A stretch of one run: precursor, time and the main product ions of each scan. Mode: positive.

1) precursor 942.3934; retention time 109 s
[
521.139; 3%
532.338; 1%
548.315; 1%
594.165; 8%
616.174; 12%
617.182; 5%
638.159; 47%
656.167; 5%
661.143; 1%
924.416; 1%
942.398; 100%
]

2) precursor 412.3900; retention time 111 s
[
59.064; 94%
59.086; 4%
100.113; 4%
149.024; 4%
177.089; 4%
217.019; 3%
233.158; 3%
265.179; 4%
307.224; 2%
321.241; 2%
339.250; 3%
349.319; 3%
359.297; 2%
367.273; 2%
377.304; 3%
395.268; 4%
395.316; 43%
412.387; 100%
]

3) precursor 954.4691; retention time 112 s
[
616.177; 100%
674.231; 31%
954.470; 15%
]

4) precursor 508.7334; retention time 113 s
[
100.115; 2%
184.075; 34%
266.286; 10%
367.282; 100%
368.288; 73%
449.001; 4%
478.808; 27%
492.347; 30%
]

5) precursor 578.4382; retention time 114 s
[
59.052; 12%
117.091; 11%
175.133; 16%
184.073; 17%
233.175; 14%
270.710; 5%
291.217; 8%
349.260; 7%
407.300; 7%
425.310; 6%
465.340; 5%
496.752; 6%
548.305; 9%
561.414; 9%
569.924; 48%
570.426; 17%
576.607; 6%
578.438; 100%
]

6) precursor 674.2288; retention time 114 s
[
557.163; 5%
614.181; 22%
616.176; 100%
674.229; 15%
]

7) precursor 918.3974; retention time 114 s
[
498.144; 2%
510.353; 30%
511.383; 2%
521.145; 4%
594.170; 8%
616.177; 7%
617.181; 6%
638.159; 79%
656.169; 9%
918.399; 100%
]

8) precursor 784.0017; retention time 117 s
[
104.108; 6%
510.353; 4%
529.331; 6%
616.176; 93%
784.004; 100%
]

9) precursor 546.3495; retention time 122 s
[
116.969; 12%
195.036; 100%
487.265; 2%
529.378; 3%
546.347; 45%
]

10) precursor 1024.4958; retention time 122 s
[
616.177; 100%
1007.724; 2%
1024.502; 57%
]

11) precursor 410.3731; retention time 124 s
[
59.064; 70%
149.023; 6%
352.321; 2%
369.210; 1%
393.227; 1%
410.374; 100%
]

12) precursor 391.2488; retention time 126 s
[
59.063; 8%
71.087; 4%
116.968; 9%
130.981; 5%
148.990; 29%
149.023; 100%
167.001; 32%
167.033; 19%
195.035; 21%
196.040; 9%
197.042; 12%
251.046; 11%
279.126; 10%
279.160; 15%
308.167; 4%
330.959; 3%
373.058; 4%
391.251; 15%
]

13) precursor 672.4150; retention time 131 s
[
184.073; 3%
489.354; 15%
552.436; 2%
555.170; 4%
613.349; 17%
614.181; 100%
617.179; 17%
631.191; 2%
636.168; 2%
654.127; 20%
655.502; 4%
672.419; 92%
]

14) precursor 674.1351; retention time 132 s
[
557.163; 5%
614.182; 35%
616.177; 100%
638.159; 3%
674.134; 4%
]

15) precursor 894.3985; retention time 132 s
[
521.140; 6%
594.170; 13%
638.159; 92%
656.170; 13%
894.400; 100%
]

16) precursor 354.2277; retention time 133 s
[
149.021; 4%
168.075; 3%
175.140; 3%
195.036; 3%
197.083; 4%
233.988; 6%
295.196; 100%
296.174; 4%
296.201; 6%
309.302; 6%
312.027; 4%
312.189; 4%
313.197; 9%
313.266; 7%
319.302; 4%
336.224; 5%
336.327; 5%
337.273; 4%
]

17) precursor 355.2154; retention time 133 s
[
165.066; 2%
245.227; 3%
253.221; 2%
263.238; 8%
295.196; 100%
296.200; 7%
313.202; 11%
337.273; 5%
337.308; 6%
355.220; 21%
]

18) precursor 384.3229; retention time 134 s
[
59.064; 100%
72.082; 3%
100.076; 2%
117.098; 10%
123.079; 2%
123.120; 4%
175.134; 3%
251.187; 5%
295.193; 26%
313.201; 8%
349.202; 19%
349.260; 2%
349.304; 4%
367.272; 52%
367.321; 9%
]

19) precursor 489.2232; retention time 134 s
[
59.063; 2%
146.872; 2%
148.890; 5%
190.936; 1%
195.033; 4%
232.982; 34%
250.989; 2%
251.001; 3%
295.180; 1%
295.198; 3%
369.178; 2%
429.140; 3%
429.178; 2%
429.233; 2%
431.219; 2%
487.663; 1%
487.717; 3%
489.223; 100%
]

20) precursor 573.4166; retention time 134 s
[
59.064; 2%
116.972; 2%
195.035; 20%
195.058; 1%
384.242; 1%
453.184; 21%
513.139; 7%
513.190; 2%
513.209; 2%
558.177; 4%
573.415; 100%
]

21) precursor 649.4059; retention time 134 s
[
184.072; 4%
319.193; 5%
547.132; 5%
561.164; 2%
587.177; 2%
590.144; 2%
603.160; 2%
606.159; 3%
608.402; 3%
616.180; 24%
620.168; 7%
621.167; 9%
621.211; 2%
631.164; 8%
632.163; 4%
632.181; 3%
647.336; 2%
649.407; 100%
]

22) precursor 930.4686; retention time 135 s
[
616.177; 100%
674.229; 28%
930.471; 12%
]

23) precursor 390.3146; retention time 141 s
[
95.087; 2%
116.968; 48%
117.972; 17%
134.978; 7%
135.983; 2%
149.022; 4%
152.989; 4%
195.036; 99%
196.040; 100%
235.210; 2%
301.290; 6%
319.300; 19%
336.326; 33%
337.307; 3%
354.337; 5%
372.058; 36%
372.303; 3%
390.312; 47%
]

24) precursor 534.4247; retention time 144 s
[
59.064; 13%
149.024; 1%
195.038; 3%
278.244; 4%
279.158; 1%
279.250; 4%
321.212; 4%
390.281; 2%
397.043; 6%
427.097; 1%
429.353; 2%
439.127; 5%
439.166; 2%
457.314; 3%
474.265; 1%
516.411; 3%
517.230; 1%
534.429; 100%
]

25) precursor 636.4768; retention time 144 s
[
59.053; 4%
117.092; 3%
157.122; 2%
175.133; 7%
184.074; 6%
233.175; 6%
291.217; 4%
321.210; 16%
349.260; 2%
407.301; 3%
465.342; 2%
576.466; 36%
617.181; 2%
618.181; 2%
619.183; 5%
627.968; 18%
628.471; 6%
636.479; 100%
]

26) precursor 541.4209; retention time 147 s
[
59.065; 17%
89.062; 9%
133.086; 12%
134.089; 3%
177.110; 7%
178.115; 3%
195.038; 4%
321.220; 4%
327.205; 5%
328.194; 3%
329.305; 3%
437.187; 42%
455.197; 9%
480.206; 7%
481.214; 11%
500.254; 3%
500.273; 4%
524.422; 100%
]

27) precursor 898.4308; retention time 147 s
[
616.176; 100%
617.176; 10%
898.426; 30%
]

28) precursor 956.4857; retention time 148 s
[
616.177; 100%
674.230; 31%
956.488; 13%
]

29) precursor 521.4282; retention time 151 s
[
59.064; 44%
195.037; 2%
217.016; 2%
239.001; 6%
243.133; 1%
327.227; 1%
363.257; 1%
461.165; 2%
479.205; 4%
480.205; 10%
503.161; 1%
503.355; 1%
503.373; 2%
504.299; 1%
521.430; 100%
]

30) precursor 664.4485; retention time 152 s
[
86.098; 3%
184.073; 100%
440.213; 5%
470.335; 3%
495.258; 3%
496.267; 12%
552.334; 4%
608.402; 15%
617.132; 3%
618.165; 13%
620.177; 4%
623.528; 4%
628.145; 3%
633.182; 32%
635.165; 3%
636.164; 4%
662.307; 3%
662.339; 3%
]

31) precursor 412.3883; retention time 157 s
[
59.064; 83%
412.390; 100%
]

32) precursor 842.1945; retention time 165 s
[
184.074; 2%
547.140; 2%
586.159; 3%
605.146; 7%
616.176; 11%
617.164; 2%
619.163; 20%
620.171; 6%
630.154; 6%
632.171; 5%
646.105; 3%
648.166; 100%
664.171; 2%
780.202; 2%
784.145; 4%
824.037; 2%
824.185; 13%
842.198; 92%
]

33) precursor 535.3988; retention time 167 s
[
85.104; 2%
89.061; 7%
102.069; 2%
133.085; 10%
177.112; 6%
195.039; 2%
221.136; 2%
294.319; 3%
313.315; 2%
357.332; 2%
397.243; 3%
398.053; 3%
406.246; 4%
415.257; 2%
526.885; 26%
526.919; 3%
527.391; 6%
535.401; 100%
]

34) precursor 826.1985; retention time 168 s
[
614.158; 4%
616.176; 16%
632.172; 77%
808.187; 3%
826.200; 100%
]

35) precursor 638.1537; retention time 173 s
[
184.071; 2%
185.080; 2%
498.131; 1%
498.150; 2%
512.372; 1%
521.139; 15%
577.895; 2%
578.078; 1%
578.333; 2%
579.137; 1%
593.160; 2%
594.171; 21%
612.174; 1%
616.186; 3%
620.175; 1%
620.395; 2%
621.417; 3%
638.157; 100%
]

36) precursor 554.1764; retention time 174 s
[
89.062; 9%
133.086; 15%
177.111; 9%
207.033; 9%
223.064; 28%
266.999; 19%
281.052; 21%
297.085; 6%
299.294; 5%
327.201; 13%
341.019; 3%
343.321; 6%
355.070; 66%
371.101; 92%
429.088; 3%
537.149; 7%
537.436; 100%
554.175; 18%
]

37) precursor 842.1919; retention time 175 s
[
184.072; 3%
547.150; 3%
586.162; 4%
605.149; 3%
616.180; 12%
617.181; 4%
619.165; 18%
620.172; 3%
630.154; 6%
632.182; 4%
648.166; 100%
664.162; 2%
784.158; 3%
798.096; 3%
824.181; 12%
824.503; 2%
842.199; 88%
]

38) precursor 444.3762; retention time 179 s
[
59.064; 59%
121.102; 2%
165.091; 4%
166.090; 2%
185.123; 2%
203.106; 2%
309.207; 3%
310.215; 15%
324.236; 2%
361.183; 3%
381.375; 2%
385.199; 2%
409.340; 6%
426.313; 2%
426.341; 4%
427.311; 2%
427.358; 3%
444.379; 100%
]

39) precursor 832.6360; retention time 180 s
[
133.087; 2%
177.112; 1%
184.073; 2%
313.311; 1%
357.336; 1%
521.139; 1%
522.147; 1%
591.361; 1%
594.172; 1%
595.170; 3%
616.174; 1%
638.162; 2%
639.160; 8%
656.167; 1%
773.092; 2%
814.555; 2%
815.606; 9%
832.634; 100%
]

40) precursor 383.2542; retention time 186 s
[
282.182; 3%
309.211; 19%
322.209; 2%
323.226; 85%
324.231; 3%
327.225; 2%
341.238; 7%
383.256; 100%
]

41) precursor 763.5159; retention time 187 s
[
309.210; 16%
327.223; 2%
365.234; 1%
383.247; 9%
401.258; 10%
419.224; 9%
475.292; 2%
579.463; 1%
616.173; 1%
635.491; 15%
653.501; 20%
690.460; 2%
727.538; 27%
745.501; 1%
763.516; 100%
]

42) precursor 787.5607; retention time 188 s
[
309.209; 23%
383.245; 8%
401.258; 6%
443.268; 85%
635.493; 8%
653.501; 8%
727.536; 39%
787.559; 100%
]

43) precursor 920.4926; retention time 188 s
[
109.029; 1%
197.080; 9%
267.123; 15%
355.177; 2%
443.227; 26%
519.145; 1%
592.175; 3%
618.001; 1%
636.016; 1%
636.163; 26%
654.179; 3%
920.484; 100%
]

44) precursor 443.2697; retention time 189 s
[
309.211; 100%
323.226; 36%
327.221; 8%
341.238; 3%
383.248; 18%
443.268; 82%
]

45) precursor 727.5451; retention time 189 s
[
309.210; 16%
323.224; 3%
383.248; 6%
443.269; 12%
607.497; 3%
667.518; 100%
727.540; 19%
]

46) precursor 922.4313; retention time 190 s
[
521.141; 4%
594.168; 10%
638.160; 77%
656.168; 11%
922.432; 100%
]

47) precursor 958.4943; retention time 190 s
[
614.182; 4%
616.177; 100%
674.229; 30%
958.503; 14%
]

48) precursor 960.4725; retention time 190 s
[
616.177; 100%
617.181; 21%
618.184; 20%
675.234; 5%
676.235; 8%
960.476; 17%
]

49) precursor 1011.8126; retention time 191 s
[
309.209; 4%
401.253; 2%
616.172; 4%
618.185; 2%
635.494; 2%
653.499; 6%
667.519; 72%
727.539; 9%
951.715; 2%
1011.812; 100%
]

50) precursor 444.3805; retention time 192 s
[
59.064; 84%
309.206; 4%
310.214; 11%
323.226; 5%
324.231; 8%
384.252; 3%
444.379; 100%
]

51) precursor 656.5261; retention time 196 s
[
89.061; 2%
133.086; 3%
177.112; 2%
313.310; 1%
357.335; 2%
415.253; 2%
521.141; 1%
556.171; 1%
557.163; 3%
594.168; 3%
614.183; 2%
615.184; 20%
616.177; 47%
638.158; 15%
639.164; 2%
639.422; 2%
639.504; 15%
656.531; 100%
]

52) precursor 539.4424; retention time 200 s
[
59.064; 45%
101.109; 1%
116.967; 2%
195.034; 1%
195.046; 1%
196.035; 1%
479.293; 2%
481.398; 2%
497.281; 2%
504.388; 5%
521.412; 3%
539.442; 100%
]

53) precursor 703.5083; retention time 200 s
[
89.060; 3%
117.094; 1%
133.086; 3%
177.113; 2%
184.073; 4%
195.036; 1%
221.141; 1%
341.343; 1%
363.249; 9%
509.300; 3%
599.274; 1%
616.179; 13%
643.202; 2%
645.213; 4%
694.992; 9%
695.502; 1%
701.274; 1%
703.509; 100%
]

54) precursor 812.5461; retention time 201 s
[
184.074; 5%
558.167; 3%
559.169; 7%
616.177; 8%
617.179; 29%
618.182; 100%
619.185; 13%
629.480; 3%
753.467; 3%
794.526; 3%
812.541; 74%
]

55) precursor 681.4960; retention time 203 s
[
89.061; 2%
133.085; 5%
177.112; 4%
221.138; 2%
341.339; 2%
487.396; 3%
546.841; 2%
608.389; 2%
621.182; 13%
622.188; 10%
623.187; 2%
639.186; 2%
640.193; 2%
663.516; 2%
664.458; 6%
672.979; 8%
673.484; 3%
681.495; 100%
]

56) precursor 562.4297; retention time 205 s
[
165.090; 3%
195.036; 7%
203.108; 5%
204.116; 4%
217.127; 3%
421.357; 4%
426.350; 90%
444.361; 100%
486.365; 5%
504.384; 19%
562.433; 76%
]

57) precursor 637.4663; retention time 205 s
[
89.061; 3%
117.093; 1%
133.085; 7%
155.099; 1%
177.112; 5%
221.137; 2%
265.166; 1%
309.191; 1%
341.344; 2%
385.369; 2%
496.406; 1%
502.819; 2%
577.385; 1%
616.174; 1%
628.955; 14%
629.456; 4%
635.390; 1%
637.469; 100%
]

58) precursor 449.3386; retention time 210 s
[
59.063; 100%
195.037; 2%
255.176; 4%
348.262; 15%
391.231; 2%
408.279; 27%
431.351; 6%
449.340; 44%
]

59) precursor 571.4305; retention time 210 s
[
89.062; 8%
133.086; 13%
177.112; 8%
221.138; 4%
353.209; 2%
385.363; 2%
428.262; 3%
436.776; 3%
494.358; 2%
498.148; 7%
508.372; 2%
536.370; 4%
554.373; 5%
556.160; 4%
562.915; 27%
563.417; 11%
564.353; 3%
571.429; 100%
]

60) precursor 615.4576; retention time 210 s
[
59.064; 2%
89.062; 3%
133.087; 6%
177.114; 2%
309.183; 2%
472.294; 2%
495.137; 2%
497.156; 10%
498.155; 16%
555.159; 3%
556.168; 45%
557.163; 100%
571.173; 3%
597.402; 3%
606.934; 3%
606.947; 7%
607.438; 4%
615.456; 48%
]

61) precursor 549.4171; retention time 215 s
[
57.076; 2%
89.061; 8%
133.085; 13%
177.113; 8%
195.034; 4%
221.138; 4%
265.164; 2%
317.101; 3%
341.340; 2%
385.368; 2%
406.250; 3%
414.768; 3%
532.365; 2%
540.903; 31%
540.932; 3%
541.412; 3%
547.327; 3%
549.416; 100%
]

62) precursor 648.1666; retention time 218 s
[
195.035; 2%
547.164; 1%
602.172; 2%
605.152; 2%
617.187; 6%
618.183; 5%
619.163; 47%
619.195; 2%
620.165; 5%
620.186; 2%
630.160; 7%
648.165; 100%
]

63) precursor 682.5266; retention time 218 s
[
291.199; 5%
299.186; 5%
321.279; 9%
339.295; 5%
349.240; 6%
488.945; 10%
505.171; 11%
523.165; 4%
578.212; 5%
614.185; 7%
619.164; 5%
622.186; 70%
623.180; 9%
640.192; 15%
647.487; 5%
665.450; 7%
665.506; 4%
682.526; 100%
]

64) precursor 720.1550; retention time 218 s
[
521.148; 4%
557.167; 4%
576.128; 2%
601.134; 3%
603.149; 3%
616.175; 100%
617.183; 3%
660.142; 48%
674.231; 15%
678.152; 8%
720.163; 58%
]

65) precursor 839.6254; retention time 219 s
[
117.092; 2%
175.133; 3%
184.072; 7%
233.175; 5%
291.215; 3%
407.300; 3%
465.336; 2%
558.411; 2%
616.174; 15%
646.182; 5%
656.514; 3%
674.515; 3%
780.480; 5%
821.543; 4%
831.107; 6%
831.136; 2%
831.619; 2%
839.628; 100%
]

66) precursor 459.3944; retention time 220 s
[
59.063; 64%
69.048; 7%
69.077; 7%
123.119; 9%
149.130; 18%
153.053; 7%
177.130; 5%
233.166; 6%
253.188; 9%
265.197; 6%
341.245; 11%
403.227; 10%
403.247; 12%
424.340; 8%
424.378; 8%
441.323; 8%
442.338; 12%
459.393; 100%
]

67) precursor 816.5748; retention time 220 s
[
184.074; 13%
407.248; 1%
616.180; 1%
622.185; 1%
623.184; 1%
657.487; 1%
676.448; 1%
716.476; 1%
773.101; 1%
780.539; 1%
798.565; 11%
813.970; 1%
816.572; 100%
]

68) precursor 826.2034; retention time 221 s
[
614.163; 4%
616.178; 14%
632.172; 77%
648.163; 2%
826.201; 100%
]

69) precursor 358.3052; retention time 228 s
[
59.064; 2%
98.976; 4%
152.064; 2%
198.971; 2%
214.955; 4%
229.038; 3%
256.964; 80%
274.977; 4%
297.992; 4%
317.020; 2%
323.341; 2%
341.095; 24%
341.230; 7%
341.304; 6%
358.308; 100%
]

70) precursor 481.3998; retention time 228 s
[
59.064; 24%
146.117; 3%
149.142; 3%
195.037; 6%
224.068; 4%
341.214; 3%
376.359; 2%
403.356; 5%
404.361; 44%
421.332; 3%
422.372; 2%
428.362; 10%
439.337; 2%
440.156; 4%
446.369; 20%
463.329; 5%
464.390; 5%
481.401; 100%
]

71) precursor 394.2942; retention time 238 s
[
57.074; 5%
71.088; 7%
114.137; 4%
121.030; 10%
149.024; 100%
150.027; 83%
151.029; 90%
152.031; 35%
167.033; 11%
168.038; 10%
169.039; 17%
170.041; 7%
232.983; 5%
280.162; 4%
281.164; 7%
282.170; 10%
293.005; 8%
394.293; 42%
]

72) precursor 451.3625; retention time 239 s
[
58.889; 3%
59.064; 100%
60.068; 14%
60.084; 23%
61.086; 3%
149.024; 8%
392.287; 12%
405.373; 3%
]

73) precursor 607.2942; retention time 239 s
[
195.035; 3%
217.017; 49%
301.140; 3%
413.266; 100%
607.295; 45%
]

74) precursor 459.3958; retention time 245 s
[
59.063; 91%
69.048; 4%
88.077; 5%
111.043; 3%
116.966; 5%
129.055; 11%
134.106; 3%
149.128; 5%
175.114; 7%
195.035; 7%
376.256; 10%
381.316; 10%
399.322; 8%
403.211; 13%
403.262; 3%
441.334; 16%
442.365; 5%
459.394; 100%
]

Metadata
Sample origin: Homo sapiens
Sample: material: white subcutaneous adipose tissue; method: QTOF positive mode
Data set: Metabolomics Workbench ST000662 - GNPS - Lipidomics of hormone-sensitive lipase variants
